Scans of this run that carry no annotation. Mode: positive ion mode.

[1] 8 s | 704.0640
strong (>30%): 644.0103
medium (5-30%): 645.0065
weak (<5%): 646.0206 645.9440 644.1513 641.0021 620.8830 546.0023 529.8215 505.8214 430.8367 422.9801 365.3707 289.1114 279.9825

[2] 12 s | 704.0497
strong (>30%): 644.0144
medium (5-30%): 645.0140 602.0268 518.0055 476.8658 232.9293
weak (<5%): 646.0092 621.7136 594.6446 593.0250 554.8467 542.8300 540.8687 534.8672 532.8627 499.9886 388.9397 380.8983 364.9360 342.9998 280.9785 277.9763 276.9845 258.9723 250.9300 216.9474 214.9220 196.9913

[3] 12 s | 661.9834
strong (>30%): 659.9822
medium (5-30%): 622.0250 491.9733 456.8343 358.8472 344.0199 336.8434 320.8679 312.8414 310.8417 304.8875 274.8750 264.8468 258.8977 242.9250 236.9014 216.0111 190.9100 122.9210 114.8894 112.8920
weak (<5%): 394.8002 382.8452 334.8317 328.8106 306.8874 260.8968 124.9179

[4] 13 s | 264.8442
strong (>30%): 112.8917
medium (5-30%): 203.0538 152.0204 122.9217 114.8894
weak (<5%): 243.0368 224.9323 222.9126 219.1322 207.0189 204.9557 196.8786 180.9017 180.0056 159.0041 153.0146 136.0370 122.9041 112.9457 90.9728 80.9421

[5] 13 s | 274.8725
strong (>30%): 122.9215
medium (5-30%): 240.1773 230.0893 228.9988 216.0138 206.8797 190.9110 190.8199 161.0385 160.0345 128.9943 124.9228 123.9266 117.0465 114.8917 112.8917 98.9939 96.9170
weak (<5%): 180.9030 137.0684

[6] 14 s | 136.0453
strong (>30%): 136.0454
weak (<5%): 76.0698

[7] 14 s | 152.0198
strong (>30%): 76.0701
medium (5-30%): 152.0196
weak (<5%): 77.0745 76.0449

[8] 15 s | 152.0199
strong (>30%): 152.0190 76.0701
medium (5-30%): 89.0173
weak (<5%): 111.0078 76.9959

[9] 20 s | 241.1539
strong (>30%): 241.1550
weak (<5%): 235.0179 222.1010 215.0747 205.0286 199.1534 198.0889 197.0824 197.0114 196.0844 196.0599 195.1263 195.0726 180.0875 178.0731 170.0583 168.0862 167.0755 166.0681 166.0480 165.0848 165.0639 162.0073 137.0858 129.1049 128.1059 127.0595 110.0323

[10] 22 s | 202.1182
strong (>30%): 202.1180
weak (<5%): 191.0247 185.0877 184.1079 183.9692 183.0875 174.1203 161.0876 159.0773 158.1270 157.0913 156.9789 143.1151 142.9633 142.0498 138.0547 137.0322 136.9272 134.0725 132.9698 132.0593 127.0804 123.1117 123.0282 100.0419 88.0723 85.0846

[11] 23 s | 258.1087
strong (>30%): 112.0464
medium (5-30%): 214.1053 194.1149 147.0617 131.1024 130.0441 113.0483
weak (<5%): 250.0768 223.0675 215.1395 206.0088 175.1173 164.1100 159.0641 136.0726 129.0498 98.9790

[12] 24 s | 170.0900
strong (>30%): 170.0908
medium (5-30%): 157.0664 156.0618 151.0723 148.1111 142.0929 139.0366
weak (<5%): 168.0976 155.9727 148.0159 124.0840 100.0742

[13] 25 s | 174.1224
strong (>30%): 174.1224
medium (5-30%): 169.0418 160.0329 156.0616 138.9994 132.0634 129.0157 128.0710 116.9222 116.0671 112.0731
weak (<5%): 157.0124 155.0391 151.0285 98.9696 84.0779

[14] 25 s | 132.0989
strong (>30%): 132.0988 86.0914
medium (5-30%): 87.0950
weak (<5%): 111.0419

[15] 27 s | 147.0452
strong (>30%): 147.0460 86.0548
medium (5-30%): 128.0664 119.0134 105.0318 87.0596 87.0398
weak (<5%): 120.0101 102.0234 100.9985 91.0213 88.0609

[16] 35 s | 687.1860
strong (>30%): 355.0890 189.0377
medium (5-30%): 356.0912 207.0477 190.0418
weak (<5%): 625.0338 549.9301 521.1348 355.0218 208.0499 158.9199

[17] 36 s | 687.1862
strong (>30%): 355.0880 189.0369
medium (5-30%): 622.0308 577.0530 493.0613 423.0291 356.0849 314.1169 289.9502 229.7344 207.0467 207.0258 190.0397 154.9380
weak (<5%): 623.0248 594.8995 540.0844 521.1333 490.0661 400.9550 394.8607 252.9382

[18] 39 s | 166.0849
strong (>30%): 166.0846 120.0773
medium (5-30%): 149.0553 121.0798
weak (<5%): 131.0440 107.0451

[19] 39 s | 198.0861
strong (>30%): 198.0848 130.0462
medium (5-30%): 174.9700 156.0745 135.0972 110.0650 88.0355 84.0393
weak (<5%): 158.9608 157.0564 121.0686 119.0463 115.9951 98.9839 89.0385

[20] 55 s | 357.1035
strong (>30%): 357.1047 181.0694
medium (5-30%): 355.2812 339.1118 339.0747 335.0089 322.0712 321.0926 303.0736 276.0660 248.0752 247.0826 239.0863 223.0778 202.0531 201.0615 183.0820 182.0718 152.0657 141.0160 136.0539
weak (<5%): 274.8896 259.0847 219.0651 204.0638 190.9600 169.0925 163.0756

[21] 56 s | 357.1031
strong (>30%): 181.0705
medium (5-30%): 357.1077 355.2843 340.0941 331.9870 316.9156 316.0999 297.0932 276.0792 275.0062 274.8985 260.9883 256.9896 247.0872 232.9870 223.0844 204.1234 202.0518 191.0575 184.0861 181.0141 163.0657 105.0337
weak (<5%): 236.9967

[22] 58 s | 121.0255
strong (>30%): 121.0246
medium (5-30%): 92.0489 83.0131

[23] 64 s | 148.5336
strong (>30%): 137.0387 134.0368 130.0463 105.0293 87.0364

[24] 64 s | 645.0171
strong (>30%): 645.0214 589.6425 570.4288 542.8027 466.9756 314.0941 294.8327 237.9964 218.9728 203.0477
medium (5-30%): 574.6561 556.8784 529.9573 505.0415 494.8358 482.7879 469.0411 444.9456

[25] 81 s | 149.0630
strong (>30%): 105.0367

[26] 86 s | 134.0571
strong (>30%): 134.0578
medium (5-30%): 105.0471 105.0287

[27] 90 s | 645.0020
strong (>30%): 569.7407 541.7670 509.1734 501.9944 477.8316 468.9639 431.0464 387.8731 380.4125 355.0294 337.0865 335.0230 331.9191 318.8615 290.8489 256.8935 174.0445

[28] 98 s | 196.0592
strong (>30%): 121.0252
medium (5-30%): 172.9821 172.9532 135.0788 98.9794

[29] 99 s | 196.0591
strong (>30%): 121.0242
medium (5-30%): 196.0584 193.0637 190.9563 177.0530 174.9711 166.9873 154.9387 138.0634 122.0299 98.9828 95.0472
weak (<5%): 116.0068

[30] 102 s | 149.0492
strong (>30%): 132.0149 105.0245 84.9576

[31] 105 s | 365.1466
strong (>30%): 358.0803 318.9475 308.9623 304.8831 285.0932 249.1377 243.0961 221.8569 115.1081

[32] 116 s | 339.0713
strong (>30%): 337.1039
medium (5-30%): 163.0355
weak (<5%): 339.0702 337.0420 164.0719 164.0392

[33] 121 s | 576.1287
strong (>30%): 415.0816 397.0677
medium (5-30%): 416.0858 398.0775 345.1105 272.0403 254.0315 236.0233 210.0441 180.0654
weak (<5%): 486.9682 472.0384 453.0247 438.0920 433.1208 433.0870 415.0168 397.4520 395.0743 393.0931 327.1039 305.9971 293.9320 257.0066 218.0151 202.0503 192.0316 174.0248

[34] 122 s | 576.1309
strong (>30%): 415.0805 397.0671
medium (5-30%): 417.0848 416.0858 338.0958 327.0988 308.9283 254.0349 236.0225 232.0457 192.0259 183.0096 180.0652 174.0185
weak (<5%): 519.0308 495.7756 459.5605 428.0659 415.4180 407.8055 399.0767 398.0730 381.0713 328.1006 237.0415 213.1254 206.1260 130.0865

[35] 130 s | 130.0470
strong (>30%): 130.0471 84.0399
weak (<5%): 102.0050 95.0044 89.0356 83.9001 83.0548

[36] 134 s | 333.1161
strong (>30%): 333.1166 149.0579
medium (5-30%): 275.1079
weak (<5%): 315.1843 315.1250 308.9711 281.1147 279.0549 277.1295 274.9510 273.0721 268.9529 261.0295 246.0593 217.0414 214.9228 157.0864 155.1097 151.1073 142.9298 138.0889 135.1125 121.0317

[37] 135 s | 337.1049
strong (>30%): 337.1046
medium (5-30%): 162.0529
weak (<5%): 335.1844 292.9608 270.1660 252.8767 222.0847 163.0800 163.0596 162.1055 159.0229 147.0755 131.0525 116.0607 101.0187

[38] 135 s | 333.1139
strong (>30%): 333.1155 149.0572
medium (5-30%): 274.1645 220.9888 180.1317 150.0613
weak (<5%): 317.0572 291.0851 281.0054 277.1223 275.1065 273.0728 270.1344 266.8454 262.9865 217.0313 168.0152 159.1006 158.0775 141.0569 122.0240 92.0603 85.0953

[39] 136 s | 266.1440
strong (>30%): 207.0647 199.0272 163.0023 130.0464 129.0569 123.0431 85.0240
medium (5-30%): 262.9912 248.0924 247.0811 244.1259 235.1542 233.0856 229.0339 222.0778 219.0867 209.1218 199.9368 189.0394 183.9975 181.0116 178.9987 173.0973 147.0753 136.0723 131.8839 107.0433 86.0270

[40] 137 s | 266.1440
strong (>30%): 207.0617 181.0069 130.0490 85.0222
medium (5-30%): 262.9958 249.1119 246.2139 229.1902 221.0901 217.0378 212.9862 205.0318 199.0406 184.9609 184.0017 172.9679 163.0034 147.0722 144.0928 131.0521 129.0633 107.0482 105.0270

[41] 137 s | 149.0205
strong (>30%): 149.0205
medium (5-30%): 131.0022 105.0282
weak (<5%): 130.0172 89.9300

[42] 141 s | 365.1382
strong (>30%): 365.1331
medium (5-30%): 363.1589 349.2702 292.0465 278.0437 259.0856 242.0310 232.9865 177.0542 169.0627
weak (<5%): 347.1155 240.1366 218.0745 85.1046

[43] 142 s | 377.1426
strong (>30%): 377.1390
medium (5-30%): 344.9081 335.4112 319.1406 275.0176 149.0545 133.9683 120.0784 105.0669 105.0310
weak (<5%): 367.0517 364.0536 358.1171 314.9331 304.1590 199.1277 199.0849 183.0972 171.0812 150.0641 130.0772

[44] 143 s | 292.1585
strong (>30%): 292.1558
medium (5-30%): 232.9356 185.0869 176.0003 158.9940 144.1030 143.0819 133.0938 89.0369
weak (<5%): 211.1108

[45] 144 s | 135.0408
strong (>30%): 135.0423
medium (5-30%): 119.9502 116.9300 107.0456
weak (<5%): 102.0154 92.0195

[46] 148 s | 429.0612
strong (>30%): 429.0612 270.0267 225.1094
medium (5-30%): 427.1557 416.2569 415.2502 411.2345 390.0561 372.0307 327.0511 309.1404 253.1769 252.1294 252.0215 251.1611 251.1254 237.1539 235.0405 234.0072 233.1439 226.1099 203.1324 191.0918 178.1189 173.1331 172.0559 120.0873 119.0835

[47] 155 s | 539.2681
strong (>30%): 539.2673
weak (<5%): 537.2523 537.2114 521.2516 515.1586 507.0976 499.9022 481.2681 441.0954 438.9933 435.0522 390.0258 379.1771 337.1054 324.0498 316.1247 303.0851 299.2005 293.1363 274.1547 274.1069 269.1469 237.1464 231.1318 209.0742 209.0494 131.0546 94.0695

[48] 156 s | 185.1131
strong (>30%): 185.1135
medium (5-30%): 181.1247 175.0390 163.1158 126.9631
weak (<5%): 145.1023 130.0141

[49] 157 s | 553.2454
strong (>30%): 553.2449
medium (5-30%): 495.2391 347.1747 337.0999 328.1335
weak (<5%): 551.1635 497.1197 491.1548 435.0907 433.1465 431.0393 412.1985 395.1643 375.0974 358.1138 355.1186 349.9069 306.1721 299.1654 285.0068 256.0884 251.9430 239.1162 217.1298 163.1005 145.0535 131.0524 125.0958

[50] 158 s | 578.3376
strong (>30%): 562.3193 561.3066 147.0613 133.0808 89.0540
medium (5-30%): 563.3083 537.0236 525.2783 517.2893 445.1756 419.0894 417.0982 398.1597 362.1143 337.1189 337.0884 334.0680 308.0941 298.0233 267.1127 221.1352 221.0451 219.1211 191.0914 177.1037 142.9370 131.0667 104.0348

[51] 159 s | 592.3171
strong (>30%): 592.3173 515.1874 339.1570 133.0806
medium (5-30%): 576.3009 575.2943 539.5295 535.0125 513.1795 397.1232 362.1112 361.1169 353.2159 337.1241 323.1678 318.1772 317.1719 299.1746 281.1623 279.1366 239.1911 236.1063 191.1026 177.1103 175.0937 147.0611 103.0330 89.0535

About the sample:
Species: Homo sapiens
Instrument: maXis
Sample: clinical group: healthy; material: urine
Study: DrugMetabolism
